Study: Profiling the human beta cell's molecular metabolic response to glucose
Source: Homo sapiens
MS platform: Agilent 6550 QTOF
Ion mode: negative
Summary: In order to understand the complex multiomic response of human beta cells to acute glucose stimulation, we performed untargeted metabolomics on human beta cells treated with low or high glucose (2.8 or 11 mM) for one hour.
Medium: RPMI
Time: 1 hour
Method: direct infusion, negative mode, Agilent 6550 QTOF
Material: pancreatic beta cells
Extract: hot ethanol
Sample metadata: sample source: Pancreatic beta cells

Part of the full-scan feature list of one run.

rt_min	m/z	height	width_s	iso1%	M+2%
0.13	132.923	2.5e4	3	-	-
0.14	239.091	1.4e6	12	18	3
0.14	497.172	1.1e6	11	25	12
0.14	259.074	9.2e5	12	12	5
0.14	279.080	7.6e5	12	11	5
0.14	237.228	3.9e5	10	-	-
0.14	237.247	3.6e5	10	-	-
0.14	237.071	3.4e5	9	7	-
0.14	237.278	3.3e5	8	-	-
0.14	475.189	2.9e5	4	21	-
0.14	238.172	2.9e5	9	-	-
0.14	321.067	2.7e5	12	-	-
0.14	798.582	2.6e5	3	44	-
0.14	579.207	2.3e5	4	24	-
0.14	363.055	2.2e5	10	10	-
0.14	257.057	2.1e5	11	11	-
0.14	796.565	2.1e5	4	44	-
0.14	301.061	2.0e5	12	11	-
0.14	885.549	1.9e5	9	55	22
0.14	722.512	1.9e5	9	44	23
0.14	417.154	1.9e5	12	-	-
0.14	750.543	1.8e5	9	45	-
0.14	824.597	1.8e5	3	50	-
0.14	405.043	1.7e5	10	9	-
0.14	820.563	1.7e5	9	49	-
0.14	766.537	1.7e5	9	46	-
0.14	242.080	1.5e5	12	-	-
0.14	306.076	1.5e5	11	13	-
0.14	179.056	1.4e5	11	-	-
0.14	742.538	1.4e5	10	44	-
0.14	822.578	1.4e5	10	45	-
0.14	778.574	1.2e5	11	44	-
0.14	748.527	1.2e5	9	48	-
0.14	776.559	1.0e5	12	46	-
0.14	744.552	9.5e4	10	41	-
0.14	741.570	9.1e4	3	59	-
0.14	804.589	9.1e4	11	48	35
0.14	848.595	9.0e4	4	53	-
0.14	768.547	8.3e4	9	-	-
0.14	564.343	8.1e4	12	39	-
0.14	772.569	7.9e4	3	47	-
0.14	597.119	7.6e4	9	-	-
0.14	623.135	7.2e4	9	-	-
0.14	235.075	7.2e4	12	-	-
0.14	757.252	6.4e4	3	-	-
0.14	861.547	6.1e4	9	-	-
0.14	846.577	6.1e4	10	-	-
0.14	771.518	6.1e4	8	59	-
0.14	343.049	5.9e4	10	-	-
0.14	328.058	5.9e4	10	-	-
0.14	146.046	5.9e4	12	-	-
0.14	862.552	5.9e4	11	54	-
0.14	802.574	5.7e4	12	-	-
0.14	770.558	5.3e4	11	-	-
0.14	800.565	5.3e4	11	-	-
0.14	996.667	5.2e4	5	54	-
0.14	740.524	4.7e4	9	-	-
0.14	764.520	4.7e4	9	49	-
0.14	721.565	4.6e4	4	55	-
0.14	828.589	4.4e4	5	-	-
0.14	773.531	4.4e4	8	-	-
0.14	883.534	4.3e4	8	70	-
0.14	774.601	4.3e4	5	-	-
0.14	665.123	4.2e4	9	-	-
0.14	716.522	4.1e4	9	-	-
0.14	243.048	3.9e4	4	-	-
0.14	161.045	3.8e4	12	-	-
0.14	540.052	3.8e4	3	-	-
0.14	133.014	3.8e4	11	-	-
0.14	172.036	3.7e4	11	-	-
0.14	994.652	3.6e4	5	-	-
0.14	707.112	3.6e4	8	-	-
0.14	682.589	3.6e4	7	43	-
0.14	1022.683	3.6e4	6	-	-
0.14	207.081	3.6e4	11	-	-
0.14	214.048	3.5e4	12	-	-
0.14	132.030	3.1e4	12	-	-
0.14	193.065	3.1e4	9	-	-
0.14	700.527	3.0e4	9	-	-
0.14	860.536	3.0e4	9	-	-
0.14	864.566	3.0e4	11	-	-
0.14	857.518	2.9e4	9	66	-
0.14	859.531	2.8e4	8	-	-
0.14	415.070	2.6e4	9	-	-
0.14	747.516	2.6e4	9	-	-
0.14	790.533	2.4e4	9	-	-
0.14	786.526	2.4e4	9	-	-
0.14	102.056	2.3e4	12	-	-
0.14	835.529	2.0e4	8	-	-
0.14	219.081	2.0e4	10	-	-
0.14	788.538	1.9e4	3	-	-
0.14	775.545	1.8e4	4	-	-
0.16	374.250	1.5e6	16	-	-
0.16	238.097	1.5e6	14	-	-
0.16	375.249	1.2e6	13	19	2
0.16	612.344	1.1e6	13	43	12
0.16	237.182	6.9e5	11	-	-
0.16	191.020	4.2e5	9	7	-
0.16	374.342	3.1e5	11	-	-
0.16	337.038	2.0e5	10	12	34
0.16	379.027	1.4e5	9	-	-
0.16	513.145	1.4e5	9	19	18
0.16	421.015	1.3e5	9	-	-
0.16	555.130	1.2e5	9	22	37
0.16	447.031	1.1e5	9	-	-
0.16	901.363	1.0e5	12	60	19
0.16	463.003	8.9e4	9	-	-
0.16	385.037	8.7e4	9	-	-
0.16	504.991	7.2e4	9	-	-
0.16	275.047	6.9e4	11	-	-
0.16	401.009	6.2e4	9	-	-
0.16	489.019	6.0e4	9	-	-
0.16	111.008	5.9e4	9	-	-
0.16	639.107	5.6e4	9	-	-
0.16	427.025	5.5e4	9	-	-
0.16	844.561	5.5e4	8	49	-
0.16	197.808	5.3e4	4	-	-
0.16	546.980	5.1e4	9	-	-
0.16	531.007	4.6e4	9	-	-
0.16	195.811	4.5e4	4	-	-
0.16	681.095	4.2e4	9	-	-
0.16	160.842	4.1e4	7	-	-
0.16	359.020	3.8e4	9	-	-
0.16	723.083	3.8e4	9	-	-
0.16	442.997	3.7e4	9	-	-
0.16	423.011	3.7e4	9	-	-
0.16	162.839	3.6e4	7	-	-
0.16	199.805	2.7e4	4	-	-
0.16	599.116	2.6e4	9	-	-
0.16	836.536	2.3e4	9	-	-
0.16	469.013	2.3e4	8	-	-
0.16	59.014	2.3e4	12	-	-
0.16	572.995	2.3e4	9	-	-
0.16	153.868	2.2e4	4	-	-
0.16	199.038	2.1e4	9	-	-
0.16	834.521	2.1e4	9	-	-
0.16	511.001	2.1e4	8	-	-
0.16	88.040	2.1e4	11	-	-
0.16	765.072	2.1e4	8	-	-
0.16	904.539	2.1e4	9	-	-
0.16	85.029	2.1e4	12	-	-
0.16	71.014	1.9e4	9	-	-
0.16	641.104	1.9e4	9	-	-
0.16	902.523	1.5e4	7	-	-
0.16	680.573	1.5e4	4	-	-
0.16	684.596	1.3e4	3	-	-
0.17	174.041	2.3e5	10	7	-
0.17	785.473	1.7e5	6	47	43
0.17	396.226	1.5e5	10	27	-
0.17	794.546	1.4e5	6	45	-
0.17	818.545	7.8e4	8	50	-
0.17	816.531	5.1e4	7	51	-
0.17	438.214	3.7e4	10	-	-
0.17	317.033	3.5e4	9	-	-
0.17	588.968	3.5e4	9	-	-
0.17	522.959	3.4e4	7	-	-
0.17	396.892	3.3e4	7	-	-
0.17	655.078	3.0e4	9	-	-
0.17	842.548	2.6e4	8	-	-
0.17	739.055	2.6e4	8	-	-
0.17	697.066	2.6e4	7	-	-
0.17	571.103	2.5e4	8	-	-
0.17	465.000	2.4e4	8	-	-
0.17	130.051	2.3e4	9	-	-
0.17	195.051	2.1e4	9	-	-
0.17	426.215	1.9e4	4	-	-
0.17	657.075	1.9e4	6	-	-
0.17	781.043	1.7e4	6	-	-
0.17	741.051	1.5e4	6	-	-
0.17	614.983	1.5e4	6	-	-
0.17	132.900	1.5e4	11	-	-
0.17	361.017	1.4e4	7	-	-
0.18	283.264	6.4e5	12	21	3
0.18	377.085	3.8e5	8	14	33
0.18	435.957	1.6e5	8	-	-
0.18	792.533	1.0e5	6	49	-
0.18	394.997	9.4e4	8	-	-
0.18	312.916	9.3e4	9	-	-
0.18	572.480	8.4e4	7	37	33
0.18	737.536	6.4e4	7	49	39
0.18	322.069	5.9e4	12	-	-
0.18	478.974	5.9e4	8	-	-
0.18	438.982	5.4e4	7	-	-
0.18	470.824	4.1e4	7	-	-
0.18	630.957	3.3e4	9	-	-
0.18	265.147	3.2e4	9	-	-
0.18	496.942	3.2e4	6	-	-
0.18	280.952	2.9e4	7	-	-
0.18	438.880	2.9e4	7	-	-
0.18	416.980	2.7e4	7	-	-
0.18	414.961	2.7e4	5	-	-
0.18	325.184	2.7e4	10	-	-
0.18	580.918	2.4e4	6	-	-
0.18	321.173	2.4e4	7	-	-
0.18	646.928	2.4e4	7	-	-
0.18	620.911	2.1e4	6	-	-
0.18	526.974	2.1e4	7	-	-
0.18	500.957	2.0e4	6	-	-
0.18	325.251	2.0e4	8	-	-
0.18	403.005	2.0e4	9	-	-
0.18	814.880	1.8e4	5	188	-
0.18	594.893	1.8e4	4	-	-
0.18	311.974	1.8e4	8	-	-
0.18	757.022	1.7e4	5	-	-
0.18	496.841	1.7e4	4	-	-
0.18	846.822	1.7e4	4	-	-
0.18	388.845	1.7e4	5	-	-
0.18	95.952	1.6e4	8	-	-
0.18	699.063	1.6e4	5	-	-
0.18	556.897	1.6e4	3	-	-
0.18	788.963	1.6e4	3	-	-
0.18	878.522	1.6e4	7	-	-
0.18	418.976	1.5e4	5	-	-
0.18	568.962	1.5e4	7	-	-
0.18	548.976	1.5e4	6	-	-
0.19	410.223	1.4e6	10	-	-
0.19	295.051	1.2e6	9	15	52
0.19	298.943	9.0e5	8	6	5
0.19	215.033	8.8e5	9	9	41
0.19	412.219	8.4e5	8	27	4
0.19	255.233	7.1e5	13	20	2
0.19	411.225	6.6e5	8	-	-
0.19	92.928	3.9e5	6	-	-
0.19	94.925	2.7e5	6	-	-
0.19	955.971	1.9e5	7	21	34
0.19	311.023	1.7e5	6	11	46
0.19	353.009	1.6e5	6	11	65
0.19	390.239	1.5e5	9	23	-
0.19	410.968	1.0e5	6	-	-
0.19	249.080	9.4e4	7	-	-
0.19	412.964	9.1e4	6	-	-
0.19	436.985	9.1e4	8	-	-
0.19	613.089	7.9e4	7	21	75
0.19	470.923	6.9e4	5	-	-
0.19	452.956	6.3e4	6	-	-
0.19	520.962	6.3e4	8	-	-
0.19	396.994	6.1e4	7	-	-
0.19	454.953	5.9e4	6	-	-
0.19	286.901	5.6e4	9	-	-
0.19	344.860	5.6e4	7	-	-
0.19	468.926	5.6e4	5	-	-
0.19	421.143	5.2e4	6	-	-
0.19	171.012	4.9e4	6	-	-
0.19	437.240	4.9e4	6	-	-
0.19	96.922	4.8e4	5	-	-
0.19	480.970	4.6e4	10	-	-
0.19	252.831	4.4e4	4	-	-
0.19	218.895	4.4e4	6	-	-
0.19	494.946	4.1e4	6	-	-
0.19	381.024	3.9e4	9	-	-
0.19	234.864	3.9e4	5	-	-
0.19	538.930	3.9e4	6	-	-
0.19	236.861	3.9e4	5	-	-
0.19	673.045	3.7e4	6	-	-
0.19	671.048	3.6e4	6	-	-
0.19	472.920	3.4e4	5	-	-
0.19	250.834	3.4e4	4	-	-
0.19	311.168	3.4e4	9	-	-
0.19	554.900	3.3e4	6	-	-
0.19	360.831	3.3e4	6	-	-
0.19	76.957	3.1e4	7	-	-
0.19	552.904	3.1e4	5	-	-
0.19	486.795	3.0e4	6	-	-
0.19	368.982	3.0e4	6	-	-
0.19	570.871	2.9e4	5	-	-
0.19	268.801	2.8e4	4	-	-
0.19	604.940	2.8e4	7	-	-
0.19	578.922	2.8e4	6	-	-
0.19	596.788	2.7e4	6	-	-
0.19	486.896	2.7e4	4	-	-
0.19	528.882	2.6e4	4	-	-
0.19	432.202	2.6e4	6	-	-
0.19	428.938	2.6e4	4	-	-
0.19	426.940	2.6e4	5	-	-
0.19	484.985	2.5e4	9	-	-
0.19	512.912	2.5e4	4	-	-
0.19	402.819	2.4e4	6	-	-
0.19	220.891	2.4e4	5	-	-
0.19	630.726	2.4e4	4	83	-
0.19	378.797	2.4e4	4	-	-
0.19	346.857	2.4e4	6	-	-
0.19	370.979	2.4e4	6	-	-
0.19	357.003	2.2e4	5	-	-
0.19	586.842	2.2e4	3	-	-
0.19	580.817	2.2e4	5	-	-
0.19	320.838	2.2e4	4	-	-
0.19	504.762	2.2e4	4	-	-
0.19	564.948	2.1e4	7	-	-
0.19	568.874	2.1e4	4	-	-
0.19	376.800	2.1e4	4	-	-
0.19	662.668	2.1e4	4	-	-
0.19	731.003	2.1e4	4	-	-
0.19	646.697	2.1e4	4	-	-
0.19	484.899	2.1e4	4	-	-
0.19	510.916	2.0e4	4	-	-
0.19	458.969	2.0e4	7	-	-
0.19	254.828	1.9e4	3	-	-
0.19	423.140	1.9e4	4	-	-
0.19	454.186	1.9e4	8	-	-
0.19	830.851	1.9e4	5	-	-
0.19	662.899	1.9e4	6	-	-
0.19	596.890	1.9e4	4	-	-
0.19	304.868	1.8e4	5	-	-
0.19	864.789	1.8e4	3	-	-
0.19	688.916	1.8e4	5	-	-
0.19	266.805	1.8e4	3	-	-
0.19	755.026	1.8e4	6	-	-
0.19	848.819	1.8e4	4	-	-
0.19	456.949	1.8e4	3	-	-
0.19	880.760	1.7e4	4	-	-
0.19	334.812	1.7e4	4	-	-
0.19	672.944	1.7e4	7	-	-
0.19	671.266	1.6e4	4	-	-
0.19	404.815	1.6e4	4	-	-
0.19	644.701	1.6e4	4	-	-
0.19	772.993	1.6e4	3	-	-
0.19	680.866	1.6e4	3	-	-
0.19	805.984	1.6e4	23	-	-
0.19	437.954	1.6e4	4	-	-
0.19	832.848	1.6e4	3	-	-
0.19	374.993	1.5e4	5	-	-
0.19	713.037	1.5e4	4	-	-
0.19	256.059	1.5e4	7	-	-
0.19	421.941	1.4e4	4	-	-
0.19	606.936	1.3e4	4	-	-
0.19	573.101	1.3e4	4	-	-
0.20	134.895	2.8e5	9	-	-
0.20	328.888	1.0e5	8	-	-
0.20	571.164	7.1e4	12	32	22
0.20	124.007	6.0e4	10	-	-
0.20	135.045	6.0e4	9	-	-
0.20	61.988	5.9e4	6	-	-
0.20	370.876	5.8e4	8	-	-
0.20	412.864	4.7e4	7	-	-
0.20	454.852	4.6e4	7	-	-
0.20	562.951	4.3e4	8	-	-
0.20	536.933	4.3e4	6	-	-
0.20	386.848	4.2e4	7	-	-
0.20	302.871	3.6e4	7	-	-
0.20	218.103	3.2e4	9	-	-
0.20	428.837	3.2e4	7	-	-
0.20	318.842	2.8e4	6	-	-
0.20	615.345	2.6e4	12	-	-
0.20	628.730	2.3e4	4	105	-
0.20	204.921	2.3e4	6	-	-
0.20	502.766	2.2e4	4	-	-
0.20	362.827	2.2e4	4	-	-
0.20	444.808	2.1e4	6	-	-
0.20	506.988	2.1e4	7	-	-
0.20	488.791	2.0e4	5	-	-
0.20	614.756	1.9e4	5	-	-
0.20	336.809	1.9e4	4	-	-
0.20	472.820	1.8e4	5	-	-
0.20	480.308	1.8e4	12	-	-
0.20	572.868	1.8e4	3	-	-
0.20	145.062	1.7e4	12	-	-
0.20	704.887	1.5e4	4	-	-
0.20	542.946	1.4e4	5	-	-
0.20	664.895	1.4e4	5	-	-
0.22	202.924	1.2e5	9	-	-
0.22	136.892	1.1e5	9	-	-
0.22	270.928	8.0e4	9	-	-
0.22	354.904	5.0e4	8	-	-
0.22	135.895	3.8e4	10	-	-
0.22	89.024	3.6e4	10	-	-
0.22	330.885	2.0e4	6	-	-
0.22	260.885	1.7e4	5	-	-
0.23	237.118	1.5e6	6	-	-
0.23	186.952	3.8e5	9	-	-
0.23	228.940	1.2e5	9	-	-
0.23	244.912	4.4e4	9	-	-
0.23	113.024	3.0e4	12	-	-
0.23	235.449	2.5e4	7	-	-
0.23	144.963	2.4e4	10	-	-
0.23	132.868	2.3e4	11	-	-
0.23	137.033	1.8e4	8	-	-
0.23	226.966	1.6e4	9	-	-
0.23	110.975	1.4e4	15	-	-
0.23	227.054	1.4e4	4	-	-
0.23	418.208	1.2e4	5	-	-
0.24	405.171	2.1e5	12	24	-
0.24	128.035	5.6e4	12	-	-
0.24	60.987	5.3e4	10	-	-
0.24	265.108	1.7e4	12	-	-
0.24	93.045	1.6e4	7	-	-
0.24	114.056	1.4e4	5	-	-
0.24	302.064	1.4e4	6	-	-
0.24	655.295	1.3e4	6	-	-
0.24	753.560	1.3e4	7	-	-
0.24	812.540	1.2e4	7	-	-
0.25	414.256	2.9e4	14	-	-
0.25	773.570	1.8e4	5	-	-
0.25	285.036	1.8e4	6	-	-
0.25	385.166	1.6e4	12	-	-
0.25	222.922	1.5e4	6	-	-
0.25	799.239	1.2e4	4	-	-
0.25	882.555	1.2e4	6	-	-
0.25	153.868	1.1e4	3	-	-
0.26	866.584	1.9e4	7	-	-
0.26	839.557	1.3e4	6	-	-
